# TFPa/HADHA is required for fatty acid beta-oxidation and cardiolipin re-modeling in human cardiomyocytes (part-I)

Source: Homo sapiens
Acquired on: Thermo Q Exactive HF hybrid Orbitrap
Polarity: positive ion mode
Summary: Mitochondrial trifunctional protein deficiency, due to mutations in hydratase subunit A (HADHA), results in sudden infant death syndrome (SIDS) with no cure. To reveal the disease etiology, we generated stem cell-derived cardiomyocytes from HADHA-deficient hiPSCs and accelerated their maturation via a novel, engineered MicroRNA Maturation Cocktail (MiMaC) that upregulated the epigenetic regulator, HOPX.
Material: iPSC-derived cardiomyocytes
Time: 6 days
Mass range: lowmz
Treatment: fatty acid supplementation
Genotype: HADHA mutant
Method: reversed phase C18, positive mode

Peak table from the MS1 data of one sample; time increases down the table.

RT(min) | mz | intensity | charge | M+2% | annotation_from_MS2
4.89 | 577.5185 | 9.0e6 | 1 | - | C37H69O4+
4.89 | 766.5582 | 7.5e6 | 1 | 13 | C40H81NO10P+
4.89 | 812.5428 | 7.4e6 | 1 | 15 |
4.89 | 202.1424 | 3.7e6 | - | - |
4.89 | 202.1484 | 2.3e6 | - | - |
4.91 | 790.5377 | 3.8e6 | 1 | 13 |
4.92 | 761.5776 | 2.4e7 | - | - |
4.92 | 748.5275 | 1.6e7 | 1 | 16 | C43H74NO7P [M+H]+
4.92 | 838.5585 | 1.2e7 | 1 | 16 |
4.94 | 758.5692 | 1.0e9 | 1 | 12 | C42H81NO8P+
4.94 | 189.6387 | 1.0e7 | 2 | - |
4.94 | 189.6442 | 6.7e6 | - | - |
4.94 | 189.8894 | 4.9e6 | - | - |
4.94 | 762.5788 | 3.4e6 | - | - |
4.94 | 759.6348 | 3.1e6 | - | - |
4.94 | 189.8949 | 2.9e6 | - | - |
4.95 | 834.6002 | 1.9e7 | 1 | 16 | C48H84NO8P [M+H]+
4.95 | 717.5901 | 1.2e7 | 1 | - |
4.95 | 780.5508 | 1.1e7 | 1 | - | C42H80NO8P [M+Na]+
4.95 | 788.5433 | 4.8e6 | 1 | - | PS 36:2, C42H78NO10P [M+H]+
5.00 | 231.1161 | 9.3e6 | - | - |
5.01 | 784.5851 | 4.4e8 | 1 | 13 |
5.01 | 740.5225 | 2.4e7 | 1 | 11 | PE 36:4, C41H74NO8P [M+H]+
5.01 | 806.5665 | 1.1e7 | 1 | - |
5.01 | 720.5537 | 9.7e6 | 1 | 12 | C39H79NO8P+
5.01 | 196.1427 | 4.7e6 | 2 | - |
5.01 | 196.1484 | 2.8e6 | - | - |
5.01 | 196.3934 | 2.3e6 | - | - |
5.02 | 149.0233 | 1.6e7 | - | - | C8H5O3+
5.04 | 629.5499 | 3.5e6 | 1 | 12 |
5.04 | 509.5038 | 9.6e6 | 1 | 6 | C32H65N2O2+
5.04 | 906.6063 | 3.5e6 | 1 | 15 |
5.05 | 692.5587 | 3.4e6 | 1 | 12 | C38H79NO7P+
5.06 | 141.0003 | 3.1e6 | - | - |
5.08 | 766.5736 | 1.6e8 | 1 | - | PC O-36:5, C44H80NO7P [M+H]+
5.08 | 766.5384 | 8.0e7 | 1 | 13 | C43H77NO8P+
5.08 | 746.5693 | 2.8e7 | 1 | 12 |
5.08 | 149.0233 | 1.9e7 | - | - | C8H5O3+
5.08 | 716.5221 | 8.2e6 | 1 | - | C39H75NO8P+
5.12 | 748.5271 | 1.3e7 | 1 | 14 |
5.12 | 838.5589 | 3.9e6 | 1 | - |
5.12 | 165.0909 | 2.6e6 | - | - |
5.12 | 445.3672 | 2.4e6 | 1 | - |
5.12 | 814.5590 | 2.0e7 | 1 | 14 |
5.12 | 716.5587 | 6.4e6 | 1 | - |
5.12 | 391.2840 | 6.3e6 | 1 | - |
5.13 | 792.5896 | 1.1e8 | 1 | - | PC O-38:6, C46H82NO7P [M+H]+
5.13 | 430.3798 | 2.1e7 | 1 | 9 | C29H50O2+
5.13 | 429.3724 | 1.1e7 | - | - |
5.13 | 796.5833 | 5.3e6 | 1 | 14 | C45H83NO8P+
5.14 | 149.0233 | 1.9e7 | - | - | C8H5O3+
5.14 | 205.0859 | 5.1e6 | - | - | C12H13O3+
5.15 | 742.5381 | 2.2e7 | 1 | 11 | C41H77NO8P+
5.16 | 810.6003 | 9.9e7 | 1 | 14 | C46H84NO8P [M+H]+
5.16 | 774.5432 | 1.2e7 | 1 | 14 | C45H77NO7P+
5.16 | 818.6054 | 7.0e6 | 1 | - |
5.16 | 832.5820 | 2.4e6 | 1 | - |
5.18 | 768.5898 | 1.1e8 | 1 | 13 | C44H82NO7P [M+H]+
5.18 | 790.5722 | 3.2e6 | 1 | - |
5.19 | 742.5741 | 2.5e7 | 1 | - | PC O-34:3, C42H80NO7P [M+H]+
5.19 | 186.0580 | 5.4e6 | 1 | 6 |
5.20 | 130.1590 | 2.0e7 | - | - | C8H20N+
5.21 | 158.0269 | 8.7e6 | 1 | 5 |
5.21 | 860.6157 | 6.9e6 | 1 | 18 |
5.23 | 794.6052 | 1.1e8 | 1 | 14 | C46H84NO7P [M+H]+
5.23 | 629.5499 | 2.2e7 | 1 | 11 |
5.23 | 906.6059 | 2.2e7 | 1 | 14 | PI 38:3, C47H85O13P [M+NH4]+
5.23 | 889.5792 | 7.4e6 | 1 | 17 |
5.23 | 718.5741 | 7.1e6 | 1 | 10 | C40H80NO7P [M+H]+
5.23 | 772.5842 | 7.0e6 | 1 | 13 | C43H82NO8P [M+H]+
5.23 | 753.5878 | 4.3e6 | 1 | 13 | C41H83N2NaO6P+
5.24 | 731.6062 | 4.4e8 | 1 | 12 | C41H84N2O6P+
5.24 | 182.8981 | 4.5e6 | - | - |
5.24 | 182.9033 | 3.0e6 | - | - |
5.25 | 820.6205 | 4.9e6 | 1 | 15 | C48H86NO7P [M+H]+
5.27 | 784.5846 | 2.7e8 | 1 | 13 |
5.27 | 724.5279 | 2.4e8 | 1 | 11 |
5.27 | 744.5895 | 2.2e7 | 1 | 12 |
5.27 | 196.1426 | 2.8e6 | - | - |
5.27 | 181.1285 | 2.5e6 | - | - |
5.28 | 834.5995 | 5.0e6 | 1 | - | C48H84NO8P [M+H]+
5.31 | 840.5743 | 9.6e6 | 1 | 15 |
5.31 | 183.8895 | 5.3e6 | - | - |
5.31 | 756.5514 | 4.3e6 | 1 | - |
5.32 | 734.5695 | 1.1e9 | 1 | 11 |
5.32 | 183.6388 | 1.2e7 | - | - |
5.32 | 183.6441 | 7.6e6 | 2 | - |
5.32 | 768.5521 | 6.0e6 | 1 | 12 |
5.32 | 183.8948 | 3.2e6 | - | - |
5.33 | 750.5425 | 2.8e8 | 1 | 13 | C43H77NO7P+
5.33 | 770.6036 | 7.5e6 | 1 | - |
5.33 | 605.5499 | 3.6e6 | 1 | - | C39H73O4+
5.33 | 187.6322 | 2.8e6 | - | - |
5.34 | 836.6155 | 1.6e7 | 1 | 18 |
5.34 | 882.6059 | 3.0e6 | 1 | - |
5.34 | 813.6092 | 2.9e6 | - | - |
5.34 | 757.6213 | 4.6e6 | 1 | 16 | SM 38:2;O2, C43H85N2O6P [M+H]+
5.36 | 776.5575 | 1.1e7 | 1 | 14 | C45H78NO7P [M+H]+
5.37 | 700.5279 | 5.4e6 | 1 | - | C39H75NO7P+
5.37 | 782.5659 | 5.0e6 | 1 | - |
5.39 | 124.9997 | 2.5e6 | - | - |
5.39 | 190.1427 | 2.9e7 | 2 | - |
5.39 | 190.3932 | 1.4e7 | - | - |
5.39 | 184.0733 | 5.3e6 | - | - | C5H15NO4P+
5.40 | 760.5851 | 2.8e9 | 1 | 12 | C42H82NO8P [M+H]+
5.40 | 190.1483 | 1.9e7 | 2 | - |
5.40 | 190.3988 | 8.8e6 | - | - |
5.41 | 786.8881 | 2.3e6 | - | - |
5.43 | 790.5584 | 6.9e7 | 1 | 15 |
5.44 | 810.6000 | 2.1e8 | 1 | 14 | C46H84NO8P [M+H]+
5.44 | 579.5343 | 1.7e7 | 1 | 8 | C37H71O4+
5.44 | 768.5791 | 1.0e7 | 1 | - |
5.44 | 742.5380 | 6.5e6 | 1 | - | C41H77NO8P+
5.44 | 726.5430 | 5.9e6 | 1 | 16 | C41H76NO7P [M+H]+
5.44 | 798.6009 | 3.4e6 | 1 | - | C45H85NO8P+
5.47 | 771.6090 | 2.7e6 | - | - |
5.47 | 786.6007 | 9.1e8 | 1 | 14 | C44H85NO8P+
5.47 | 196.6465 | 9.6e6 | 2 | - |
5.47 | 196.6523 | 6.0e6 | 2 | - |
5.47 | 196.8972 | 4.6e6 | - | - |
5.47 | 196.9031 | 2.8e6 | - | - |
5.48 | 836.6157 | 3.4e7 | 1 | 16 |
5.49 | 738.5431 | 4.5e6 | 1 | 12 |
5.50 | 538.5191 | 1.1e7 | 1 | 9 | Cer 34:1;O2, C34H67NO3 [M+H]+
5.50 | 733.6216 | 5.6e6 | 1 | 12 | C41H85N2O6P [M+H]+
5.50 | 520.5083 | 3.9e6 | 1 | - |
5.50 | 692.5221 | 2.8e6 | 1 | - |
5.51 | 768.5528 | 3.3e7 | 1 | 14 |
5.51 | 748.5849 | 8.8e6 | 1 | 13 | C41H82NO8P [M+H]+
5.51 | 808.5823 | 6.6e6 | 1 | - |
5.51 | 794.5677 | 6.3e6 | 1 | 19 | C45H81NO8P+
5.51 | 770.6047 | 5.5e6 | - | - |
5.53 | 768.5899 | 2.0e7 | 1 | - | PC O-36:4, C44H82NO7P [M+H]+
5.53 | 490.4251 | 1.9e7 | 1 | 7 | alpha-TOCHOPHERYL ACETATE, C31H52O3 [M+NH4]+
5.53 | 473.3986 | 3.3e6 | 1 | 6 |
5.53 | 727.5468 | 3.1e6 | 1 | - |
5.58 | 718.5383 | 3.7e7 | 1 | 10 | PE 34:1, C39H76NO8P [M+H]+
5.59 | 794.6051 | 1.7e7 | 1 | - | PC O-38:5, C46H84NO7P [M+H]+
5.59 | 738.5434 | 4.7e6 | 1 | 23 | C42H76NO7P [M+H]+
5.59 | 816.5744 | 3.0e6 | 1 | 10 |
5.59 | 745.6218 | 2.3e6 | 1 | 13 |
5.59 | 820.6208 | 4.6e6 | 1 | - |
5.60 | 149.0233 | 1.7e7 | - | - | C8H5O3+
5.61 | 718.5740 | 6.9e7 | 1 | - | C40H80NO7P [M+H]+
5.63 | 768.5536 | 1.9e8 | 1 | 13 |
5.63 | 744.5542 | 6.7e7 | 1 | 12 | C41H79NO8P+
5.63 | 794.5684 | 1.4e7 | 1 | 13 | C45H81NO8P+
5.63 | 748.5846 | 7.4e6 | 1 | 15 | C41H82NO8P [M+H]+
5.63 | 862.6317 | 3.5e6 | 1 | - |
5.65 | 149.0233 | 2.0e7 | - | - | C8H5O3+
5.65 | 141.0003 | 2.9e6 | 1 | - |
5.67 | 744.5899 | 1.2e8 | 1 | - |
5.67 | 822.6359 | 3.3e6 | - | - |
5.67 | 766.5720 | 2.8e6 | 1 | - |
5.69 | 720.5903 | 8.5e7 | 1 | 10 | C40H83NO7P+
5.69 | 796.6197 | 1.7e7 | 1 | - |
5.71 | 834.5981 | 2.7e6 | 1 | - |
5.71 | 794.6057 | 2.7e7 | 1 | - | PC O-38:5, C46H84NO7P [M+H]+
5.72 | 537.5352 | 5.5e7 | 1 | 7 |
5.72 | 774.6003 | 2.1e7 | 1 | 14 |
5.72 | 624.6399 | 9.7e6 | 1 | 10 |
5.73 | 812.6162 | 1.6e8 | 1 | 14 | C46H87NO8P+
5.73 | 752.5583 | 5.2e7 | 1 | - |
5.73 | 770.6052 | 3.6e7 | 1 | - |
5.73 | 726.5432 | 2.5e7 | 1 | - |
5.73 | 776.5583 | 6.2e6 | 1 | - | C45H79NO7P+
5.73 | 638.6555 | 4.3e6 | 1 | 11 |
5.73 | 820.6209 | 3.9e6 | 1 | - |
5.75 | 728.5497 | 3.1e6 | 1 | - |
5.76 | 746.6058 | 2.0e8 | 1 | 12 |
5.76 | 800.6157 | 2.4e6 | 1 | - |
5.77 | 842.5902 | 1.8e7 | 1 | 15 | PS 40:3, C46H84NO10P [M+H]+
5.77 | 149.0233 | 1.8e7 | - | - | C8H5O3+
5.77 | 778.5739 | 9.5e6 | 1 | - | C45H80NO7P [M+H]+
5.77 | 853.3775 | 5.4e6 | 1 | 17 |
5.77 | 768.5877 | 3.4e6 | 1 | - |
5.80 | 838.6317 | 3.7e7 | 1 | 15 |
5.80 | 676.5276 | 5.4e6 | 1 | 9 |
5.81 | 796.6211 | 2.6e7 | 1 | 14 |
5.82 | 772.6207 | 1.9e7 | - | - | PC O-36:2, C44H86NO7P [M+H]+
5.84 | 552.5350 | 1.9e7 | 1 | 8 | Cer 35:1;O2, C35H69NO3 [M+H]+
5.84 | 773.6244 | 8.8e6 | - | - |
5.84 | 534.5242 | 6.5e6 | 1 | 8 | Cer 35:1;O2, C35H69NO3 [M+H-H2O]+
5.84 | 574.5168 | 4.1e6 | 1 | 7 |
5.84 | 663.4536 | 2.4e7 | 1 | 11 |
5.84 | 764.5738 | 7.0e6 | 1 | 17 |
5.84 | 708.5123 | 4.4e6 | 1 | 12 |
5.85 | 750.5583 | 1.6e7 | 1 | - |
5.85 | 680.4803 | 1.1e7 | 1 | 12 |
5.85 | 822.6369 | 3.0e6 | 1 | 13 |
5.86 | 149.0233 | 2.2e7 | - | - | C8H5O3+
5.86 | 724.5252 | 3.5e6 | 1 | - |
5.86 | 324.2168 | 2.7e6 | - | - |
5.89 | 702.5433 | 7.3e7 | 1 | 10 | C39H76NO7P [M+H]+
5.89 | 770.5690 | 1.5e7 | 1 | 13 | C43H81NO8P+
5.89 | 774.5396 | 2.3e6 | - | - |
5.91 | 752.5589 | 1.5e8 | 1 | 13 |
5.91 | 812.6162 | 1.2e8 | 1 | 14 | C46H87NO8P+
5.91 | 759.6372 | 9.1e7 | 1 | 13 | C43H87N2O6P [M+H]+
5.91 | 785.6526 | 2.0e7 | 1 | 14 | C45H90N2O6P+
